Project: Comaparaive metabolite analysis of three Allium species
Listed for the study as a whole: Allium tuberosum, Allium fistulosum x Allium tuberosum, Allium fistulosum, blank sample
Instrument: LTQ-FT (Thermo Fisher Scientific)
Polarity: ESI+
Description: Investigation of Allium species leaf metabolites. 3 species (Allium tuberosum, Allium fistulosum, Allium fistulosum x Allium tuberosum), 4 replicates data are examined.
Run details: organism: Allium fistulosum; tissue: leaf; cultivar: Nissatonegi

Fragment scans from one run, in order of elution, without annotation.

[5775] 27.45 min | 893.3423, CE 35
strong (>30%): 861.1660 613.1938
medium (5-30%): 770.1484 645.1732
weak (<5%): 448.2783

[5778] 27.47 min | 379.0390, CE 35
strong (>30%): 310.9957 310.0115

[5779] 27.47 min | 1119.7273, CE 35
strong (>30%): 1100.6377 679.5287 744.7916 773.1534 1000.6429
medium (5-30%): 1029.4835 488.0687 649.4869 1092.7435 756.1854 944.3135 1073.4705 1103.1781 857.3354

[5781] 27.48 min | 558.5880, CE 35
strong (>30%): 471.7161 462.3663
medium (5-30%): 546.9590 465.8522 456.4456 503.1977 537.5755 509.3922 503.8550
weak (<5%): 546.0839

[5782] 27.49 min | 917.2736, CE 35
strong (>30%): 463.0730
medium (5-30%): 287.1126 870.8581 575.9332 578.9036 873.3024 885.3492 863.1590 898.7314 854.8489 643.7778 835.1664
weak (<5%): 405.4468

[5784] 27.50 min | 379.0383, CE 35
strong (>30%): 310.9767 310.0085

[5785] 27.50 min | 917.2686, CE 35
strong (>30%): 463.0464 287.0693
medium (5-30%): 667.1011 885.0997 892.2006 871.1948 899.1815 799.9538 841.5538 741.2021 669.2516 872.4836 754.5609
weak (<5%): 491.1943

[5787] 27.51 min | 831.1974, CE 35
strong (>30%): 463.1080 287.0743
medium (5-30%): 812.3669 813.1932 795.3484 654.9554 553.8978 792.1912 815.2894 757.4915 302.8577 799.5828 784.9943 742.1533

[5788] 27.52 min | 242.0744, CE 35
strong (>30%): 203.9741 200.9873 224.2462 196.1535 233.2205 184.9635 206.2244 168.1662
medium (5-30%): 199.0923 225.1189 116.1210 192.0808 219.2001 88.0737

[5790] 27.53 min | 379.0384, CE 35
strong (>30%): 310.9502 309.9919

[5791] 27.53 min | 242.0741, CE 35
strong (>30%): 201.0703 157.0456 116.0227 214.1134
medium (5-30%): 204.0267 185.1935 232.8641 170.0948 200.0175 176.1530 205.7962 162.1378 191.0640 229.7822

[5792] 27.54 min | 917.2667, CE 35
strong (>30%): 463.1054 287.1476
medium (5-30%): 872.8224 455.1031 839.3416 491.0139 695.9173
weak (<5%): 774.1819 897.5264 837.1833

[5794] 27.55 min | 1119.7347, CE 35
strong (>30%): 1101.6753 685.3985 810.2727 822.9670 969.3652 1040.4081
medium (5-30%): 667.3330 1094.8376 1083.7915 1020.3853 471.1769 1075.6167

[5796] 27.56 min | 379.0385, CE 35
strong (>30%): 311.0304 310.1238

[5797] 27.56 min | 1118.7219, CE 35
strong (>30%): 906.8556 1064.4705 962.5234 1103.1158 740.1296 667.7705
medium (5-30%): 1088.9857 895.6191

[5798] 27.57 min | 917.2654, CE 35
strong (>30%): 463.1795 287.1187
medium (5-30%): 870.8270 562.1341 899.2841 837.6990 297.1091 666.9315
weak (<5%): 661.2845

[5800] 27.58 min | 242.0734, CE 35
strong (>30%): 204.0434 223.2752 205.9167 214.2098
medium (5-30%): 224.1700 200.8510 159.8122 218.8840 195.0637 216.1740 106.9859 81.0656 159.0957 210.2307

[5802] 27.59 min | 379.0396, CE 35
strong (>30%): 310.9819 309.9600

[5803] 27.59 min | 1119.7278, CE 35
strong (>30%): 1094.6350 1087.0837 989.6001 1055.8564
medium (5-30%): 1101.7894 1070.6263 584.4119 553.6806 637.1239
weak (<5%): 992.9724

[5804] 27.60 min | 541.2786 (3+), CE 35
strong (>30%): 736.6243
medium (5-30%): 491.3792 509.7079
weak (<5%): 525.6370 497.8801 680.0229

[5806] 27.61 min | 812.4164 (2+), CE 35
strong (>30%): 737.5790 736.8447 680.7612
medium (5-30%): 789.0058 1165.6180 1166.5779 666.6573 723.5397 794.2593 681.5991 679.9142 803.0693 1223.6809 722.6693

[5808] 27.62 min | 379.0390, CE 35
strong (>30%): 310.9781 309.9544

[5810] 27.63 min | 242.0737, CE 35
strong (>30%): 232.9831 167.9585 226.1667 213.8977 230.8480 204.0251 212.1974 108.9241 223.2616 183.8833 224.2381
medium (5-30%): 196.2269 133.0094 199.0961

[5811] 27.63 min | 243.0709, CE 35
strong (>30%): 225.0505 201.8624
medium (5-30%): 222.1936 200.9980 198.9171 197.2439 226.0391 183.0333 203.1185 213.1591 226.9388 210.8981 215.9498 168.8509

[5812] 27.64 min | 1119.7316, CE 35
strong (>30%): 1075.4540 1072.3885 1106.8947
medium (5-30%): 1073.1532 1012.1309 423.2691 873.9749 1021.4456 864.4515 1031.7961

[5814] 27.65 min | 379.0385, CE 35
strong (>30%): 310.9755 309.9546

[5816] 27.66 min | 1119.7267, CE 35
strong (>30%): 1045.4563 943.3674 454.7756 1083.3428
medium (5-30%): 657.5580 441.3340 843.0331

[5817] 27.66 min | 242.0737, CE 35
strong (>30%): 201.1115 204.1770 224.2563 214.1031 221.7976 210.1577 221.1401 195.1519 206.0882
medium (5-30%): 164.1200 229.9515 168.1332 199.1172 227.9940

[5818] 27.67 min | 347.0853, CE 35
strong (>30%): 329.2035 301.1437 328.3434
medium (5-30%): 321.9197 317.0090 306.0826 290.8427 300.3640 293.1736 304.1102 331.0179 257.1237 286.1172 281.3072

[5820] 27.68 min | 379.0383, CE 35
strong (>30%): 310.9514 309.9669

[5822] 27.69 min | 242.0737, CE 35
strong (>30%): 201.0592 204.0884 224.1827 206.0415 227.7801 230.9853
medium (5-30%): 220.1367 172.1015 214.0037 221.2411 185.1351 168.1362 222.1019 210.2443

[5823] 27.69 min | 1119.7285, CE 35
strong (>30%): 1086.9386 598.4750
medium (5-30%): 1096.2284 386.3453 1102.1783

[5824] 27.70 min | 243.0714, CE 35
strong (>30%): 225.1499 201.9983
medium (5-30%): 219.9818 197.1820 223.9811 198.9954 221.9949 182.9542 201.0730 233.7843 223.2089 187.2008 213.1889 174.9830

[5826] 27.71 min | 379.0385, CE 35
strong (>30%): 310.9721
medium (5-30%): 309.9774

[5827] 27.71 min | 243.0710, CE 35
strong (>30%): 222.2720 225.1417 201.9544 212.9645 186.9686 201.0107
medium (5-30%): 215.9290 182.9777 197.2099 214.9265 179.2292 230.0144 131.1698 199.1712

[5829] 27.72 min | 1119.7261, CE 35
strong (>30%): 787.4807 939.2338 1073.2178 567.0861 1102.1582 897.0963 1082.1162 805.7777 501.1432
medium (5-30%): 797.0472

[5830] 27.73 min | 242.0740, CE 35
strong (>30%): 223.9419 227.9476
medium (5-30%): 201.0528 233.2263 213.8645 130.0309 206.0244 178.1126 228.9540 157.1473 195.8512 225.1235 198.9289 211.9674

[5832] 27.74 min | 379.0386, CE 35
strong (>30%): 311.0042 309.9902

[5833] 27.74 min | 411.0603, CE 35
strong (>30%): 395.0748 366.9068 396.1100 255.1555
medium (5-30%): 393.3094 320.9164 215.0230 196.9677 337.8339 295.1017 350.9161 403.2777 316.2538 325.2554

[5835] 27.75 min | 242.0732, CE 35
strong (>30%): 224.2150 200.9110 225.1816 204.0726
medium (5-30%): 181.1958 213.1933 170.1753 168.0354 218.9758 206.0812 206.8688 199.0486 129.0176 214.8070

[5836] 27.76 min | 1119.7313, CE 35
strong (>30%): 659.1780 780.5914 741.6833 860.9622 1102.6245 1006.4724 857.0095 1031.6946 686.9343 696.6119 992.5415 930.4811 552.9701 652.8295

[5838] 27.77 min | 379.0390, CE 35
strong (>30%): 310.9552 309.9949

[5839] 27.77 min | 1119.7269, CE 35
strong (>30%): 757.4331 951.6403 1002.6287 1083.1451 907.0204
medium (5-30%): 841.7002 567.5109 939.6111 1089.5320 909.4331 987.7455

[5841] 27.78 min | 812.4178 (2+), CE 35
strong (>30%): 737.2106 680.9876
medium (5-30%): 738.0609 680.1757 788.8723 1166.5461 723.5746 1165.6073 802.6714 667.0482 794.2108 728.5123 1223.5769 666.2768

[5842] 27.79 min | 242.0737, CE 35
strong (>30%): 224.0381 200.9846 233.1078 214.1796
medium (5-30%): 213.1904 159.9596 178.1650 220.9848 199.9928 203.9614 157.1741 228.9955 198.1132 211.9375

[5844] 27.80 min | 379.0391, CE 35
strong (>30%): 310.9708 310.0072

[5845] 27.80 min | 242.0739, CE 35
strong (>30%): 200.9946 204.0169 224.2115 219.2088 213.9483 199.1123 181.1167
medium (5-30%): 149.1889 186.1221 209.0715 212.1911 226.9980 225.1265 175.8531

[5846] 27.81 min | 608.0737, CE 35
strong (>30%): 395.2615
medium (5-30%): 396.2520 589.9662 363.2509 441.9910

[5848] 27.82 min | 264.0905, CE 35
strong (>30%): 249.1066
medium (5-30%): 246.2822
weak (<5%): 217.9711

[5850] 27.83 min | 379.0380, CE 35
strong (>30%): 310.9776 309.9349

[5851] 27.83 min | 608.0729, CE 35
strong (>30%): 395.2321
medium (5-30%): 396.3245 589.8807 363.2514 441.9813 591.9053

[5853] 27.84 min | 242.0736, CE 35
strong (>30%): 201.1048 224.0900 196.0964 199.0396 213.8382 226.0635 206.1397 204.0069
medium (5-30%): 224.9145 197.9929 186.1761 227.2793 229.7948 200.2277

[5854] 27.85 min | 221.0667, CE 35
strong (>30%): 176.9812 193.0417 174.9660 203.1628
medium (5-30%): 205.0753 178.0710 213.8170 179.0398 149.1345 200.0599 213.2058 210.8973 210.2071
weak (<5%): 186.9642

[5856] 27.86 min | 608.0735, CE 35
strong (>30%): 395.2410
medium (5-30%): 589.9197 396.2203 363.2346 441.9357

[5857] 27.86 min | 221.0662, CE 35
strong (>30%): 177.0891 193.0005 175.0537
medium (5-30%): 205.0877 203.0920 200.1266 149.0504 195.0490 180.0918
weak (<5%): 212.0579

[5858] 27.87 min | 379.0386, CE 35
strong (>30%): 310.9529 309.9820

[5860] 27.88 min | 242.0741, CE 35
strong (>30%): 201.1107 204.1082 221.1320 221.8656 171.0216 166.1257 214.0644 234.0912 194.0734
medium (5-30%): 169.0788 224.9874 206.1727 196.0561 208.2388

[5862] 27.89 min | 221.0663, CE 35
strong (>30%): 177.0230 175.0262 193.0672 200.1837
medium (5-30%): 203.0750 204.9698 150.9662 161.1985 148.9525 179.0962 208.8893 195.0016 178.1741 204.0626

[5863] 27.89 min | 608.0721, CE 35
strong (>30%): 395.2090
medium (5-30%): 396.2227 590.0412 363.1992 442.0410

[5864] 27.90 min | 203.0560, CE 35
strong (>30%): 175.0439 184.9927
medium (5-30%): 192.9729 156.9310 119.1019 143.0163 182.0658 173.0715 175.9366 141.1329 179.1701 145.0798 125.0068 167.0906

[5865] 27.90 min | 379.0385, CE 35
strong (>30%): 310.9661 310.0052

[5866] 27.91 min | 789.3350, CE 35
strong (>30%): 757.2012
medium (5-30%): 666.1771 739.2772
weak (<5%): 634.1568

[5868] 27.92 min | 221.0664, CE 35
strong (>30%): 177.0360 193.0501 175.0852 203.0447
medium (5-30%): 199.9644 205.1277 178.9953 194.9545 207.0713 151.0179 210.8869 160.9523
weak (<5%): 163.0937 129.0482

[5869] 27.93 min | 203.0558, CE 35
strong (>30%): 175.1539 184.9594 113.0406
medium (5-30%): 141.1457 172.9317 125.1478 192.9792 118.9259 167.1979 161.1918 176.1248 143.1633 186.1624 145.0894

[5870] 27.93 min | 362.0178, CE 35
strong (>30%): 315.9900 286.1572 343.8237 251.0511 290.0585 346.3533 321.0336
medium (5-30%): 329.8955 350.6970 319.1427 226.8162 300.0459 328.9468 179.0358

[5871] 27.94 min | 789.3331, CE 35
strong (>30%): 757.2388
medium (5-30%): 666.1824 634.3223 739.2525

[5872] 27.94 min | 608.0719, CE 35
strong (>30%): 395.2147 589.8674
medium (5-30%): 396.1895 442.0270 469.8938 591.8663 363.2380 348.2363

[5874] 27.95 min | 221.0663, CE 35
strong (>30%): 176.9902 175.0478 193.0504 204.9762 203.2074
medium (5-30%): 200.0254 179.9545 165.1352 148.8929 95.0033 195.0590 113.1302 184.8618
weak (<5%): 213.2300

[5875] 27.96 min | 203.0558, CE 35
strong (>30%): 175.1211 113.0101 185.0059 141.1389
medium (5-30%): 127.1712 119.0289 121.1558 156.9636 125.0203 109.0974 145.1351 117.0640 174.1165 176.9997

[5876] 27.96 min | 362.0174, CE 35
strong (>30%): 344.0675 251.0278 315.7862 290.0258
medium (5-30%): 326.3335 346.2388 320.9859 329.9588 286.0498 318.1194 347.0208 246.0389 352.6598 176.0663

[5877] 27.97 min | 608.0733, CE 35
strong (>30%): 395.2229 589.9112
medium (5-30%): 396.2108 363.3037 441.9684 348.1235 470.0452 429.9946
weak (<5%): 591.8718

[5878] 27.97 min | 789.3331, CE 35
strong (>30%): 757.2454
medium (5-30%): 666.1883 634.1602
weak (<5%): 739.2513

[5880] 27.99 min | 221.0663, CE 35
strong (>30%): 177.0513 193.0815 175.1527
medium (5-30%): 203.1383 205.0867 199.8706 185.2122 178.9573 195.0345 165.1629 138.1359
weak (<5%): 179.9761 161.2003 139.1225

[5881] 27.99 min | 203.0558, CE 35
strong (>30%): 175.1673 185.0623
medium (5-30%): 113.1416 141.1260 118.9944 125.1034 127.0496 137.1310 116.9689 121.1439 109.0570 145.0628 143.0360 157.0081

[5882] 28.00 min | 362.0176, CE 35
strong (>30%): 315.9615 290.0651 344.3238 321.0087
medium (5-30%): 272.1166 330.0882 316.8438 302.3498 286.0306 318.1505 159.9206 252.2108 345.7329 326.1599

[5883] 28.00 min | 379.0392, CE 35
strong (>30%): 310.9716 310.0103

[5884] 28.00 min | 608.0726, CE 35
strong (>30%): 395.2035 589.8699
medium (5-30%): 396.1672 348.0944 470.1212 442.0717 430.1325 363.2336
weak (<5%): 448.1661

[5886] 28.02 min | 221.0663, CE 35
strong (>30%): 177.1234 192.9017 175.1211
medium (5-30%): 204.8961 207.0187 200.1283 211.8398 203.1430 179.1611 195.0432 185.0540 165.0076 149.0933 180.0199

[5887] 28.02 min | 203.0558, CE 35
strong (>30%): 175.1548 113.1407 185.0864
medium (5-30%): 125.0815 145.1499 116.9846 172.9093 140.9968 127.0762 119.0039 158.9730 176.1245 192.9385 109.1312

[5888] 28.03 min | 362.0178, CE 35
strong (>30%): 315.9342 289.9236 344.0147
medium (5-30%): 320.9059 287.2180 329.7618 334.0913 354.3200 352.8069 333.2750 258.2018 317.9960 279.1208 344.9754

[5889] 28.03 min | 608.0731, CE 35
strong (>30%): 395.2292 589.9947
medium (5-30%): 396.2278 348.1557 441.9070 363.2811 470.0168 430.0474 575.4044

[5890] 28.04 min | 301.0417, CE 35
strong (>30%): 210.7860 137.0335 178.8216 237.0256
medium (5-30%): 259.8995 283.1514 243.0508 285.2124 282.3203 147.0436 163.0736 257.1060 269.1919 201.0480

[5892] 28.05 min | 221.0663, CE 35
strong (>30%): 177.0000 174.9745 203.1689 147.0518 192.9434
medium (5-30%): 205.0466 211.1474 114.1492 179.0360 144.0759 200.1033 112.1093 149.0413 151.1377

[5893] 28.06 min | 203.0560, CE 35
strong (>30%): 175.0783 113.1391 185.0702
medium (5-30%): 125.0817 119.1449 145.1320 137.1813 117.0960 162.1620 166.9583 161.1987 193.9906 192.9789 182.1467

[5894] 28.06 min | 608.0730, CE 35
strong (>30%): 395.2433 590.0405
medium (5-30%): 396.2533 348.0915 469.9631 442.0306 363.2988 430.0329 591.6529 589.2751

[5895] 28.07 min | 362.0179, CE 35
strong (>30%): 344.2200 289.9988 320.8963 315.9791
medium (5-30%): 334.0637 354.2290 317.9606 286.8846 330.1288 279.1935 297.8262 349.8656 345.1838 193.8871

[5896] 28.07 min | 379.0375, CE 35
strong (>30%): 310.9578 309.9969

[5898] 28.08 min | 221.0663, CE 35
strong (>30%): 177.0666 193.0458 204.9281 203.1551 114.1000
medium (5-30%): 195.0578 144.1287 211.0475 175.0520 147.1118 187.2202 206.0178 165.1166 200.1403

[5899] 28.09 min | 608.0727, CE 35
strong (>30%): 589.8845 395.2143
medium (5-30%): 348.0632 396.2168 441.8597 469.9730 429.9803 591.9922 363.2005
weak (<5%): 560.9826 576.2045 478.0019

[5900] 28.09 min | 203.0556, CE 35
strong (>30%): 175.0765 113.0829 141.1225
medium (5-30%): 185.1655 119.1430 194.0574 125.1051 145.0655 182.1995 192.9703 172.9277 126.9478 147.0906 117.1443

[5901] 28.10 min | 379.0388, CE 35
strong (>30%): 311.1145 310.1335
